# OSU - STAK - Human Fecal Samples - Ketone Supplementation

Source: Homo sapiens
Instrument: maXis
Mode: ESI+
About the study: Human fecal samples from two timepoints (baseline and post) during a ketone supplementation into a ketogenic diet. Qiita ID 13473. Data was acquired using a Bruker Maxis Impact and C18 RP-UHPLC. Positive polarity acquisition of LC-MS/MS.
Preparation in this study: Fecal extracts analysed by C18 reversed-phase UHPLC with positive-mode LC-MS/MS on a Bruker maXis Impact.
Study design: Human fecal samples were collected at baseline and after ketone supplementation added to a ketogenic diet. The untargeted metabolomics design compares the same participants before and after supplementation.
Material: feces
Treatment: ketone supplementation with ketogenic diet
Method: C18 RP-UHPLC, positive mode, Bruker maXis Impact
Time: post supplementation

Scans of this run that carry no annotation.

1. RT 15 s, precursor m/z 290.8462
strong (>30%): 132.1016 160.1325
medium (5-30%): 84.0819 101.0601 130.0858 133.1051 144.1017 145.1338 146.0919 161.1366 237.1582
weak (<5%): 86.0978 110.0724 114.0553 116.0709 128.1070 132.0666 164.1065

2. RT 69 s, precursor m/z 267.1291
strong (>30%): 152.0708
medium (5-30%): 80.0522 110.0616 120.0808 122.0602 130.0661 153.0727 165.0991 166.0872 265.1560
weak (<5%): 148.0782

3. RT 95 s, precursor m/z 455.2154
strong (>30%): 195.0762 223.0692
medium (5-30%): 116.0722 123.0446 213.0874 224.0697 294.1431 322.1374
weak (<5%): 110.0707 156.0740 196.0760

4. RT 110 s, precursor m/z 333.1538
strong (>30%): 149.0593
medium (5-30%): 105.0336 150.0616 188.0683
weak (<5%): 86.0993 106.0377 129.1028 142.0855 172.1115

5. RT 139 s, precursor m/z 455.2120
strong (>30%): 195.0759 223.0700
medium (5-30%): 116.0703 196.0774 224.0735 294.1422 322.1380
weak (<5%): 70.0678 86.0982 110.0700 136.0755 166.0480 167.0515 185.1651 223.1063 225.0769 232.1397

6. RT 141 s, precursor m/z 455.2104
strong (>30%): 195.0743 223.0698
medium (5-30%): 86.0982 116.0724 136.0767 166.0470 196.0793 213.0864 224.0726 245.1105 294.1468 322.1391
weak (<5%): 153.1008 189.0829 195.1105 232.1446

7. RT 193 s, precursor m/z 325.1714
strong (>30%): 136.0735 164.0677
medium (5-30%): 124.0746 165.0710 182.0780
weak (<5%): 83.0866 84.0811 126.0899 137.0761 208.1294

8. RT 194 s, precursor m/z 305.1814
strong (>30%): 180.0991
medium (5-30%): 120.0811 121.0876 138.0891 162.0893 181.1017
weak (<5%): 83.0856 84.0838 86.0973 110.0693 126.0870 134.0947 136.0779 136.1119 149.0708 159.0908 164.0677 188.0676

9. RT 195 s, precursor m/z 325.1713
strong (>30%): 136.0739 164.0678
medium (5-30%): 126.0892 165.0704 182.0780
weak (<5%): 83.0867 110.0703 120.0791 122.0590 124.0751 125.0739 137.0570 137.0758 180.0983 183.0820 208.1278 236.0995 254.1134

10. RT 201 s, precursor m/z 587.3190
strong (>30%): 585.2810
medium (5-30%): 89.0597 133.0834
weak (<5%): 86.0962 110.0703 111.0425 120.0793 129.0999 130.0845 136.0740 155.0683 173.1258 177.1086 180.0993 213.0845 215.1335 243.1287 337.0989

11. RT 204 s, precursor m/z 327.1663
strong (>30%): 184.0412 279.0718
medium (5-30%): 99.0434 120.0800 126.0531 133.0842 156.0458 168.0988 180.0994 208.1284 222.0731 223.0798 250.0706 251.0755 280.0779 297.0798 303.1342 305.1496

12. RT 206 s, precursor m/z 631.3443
strong (>30%): 629.3056
medium (5-30%): 89.0604 133.0840
weak (<5%): 86.0971 87.0448 111.0436 129.0989 131.0670 136.0725 155.0684 159.0887 171.1072 173.0833 177.1096 180.0995 187.1024 215.1318
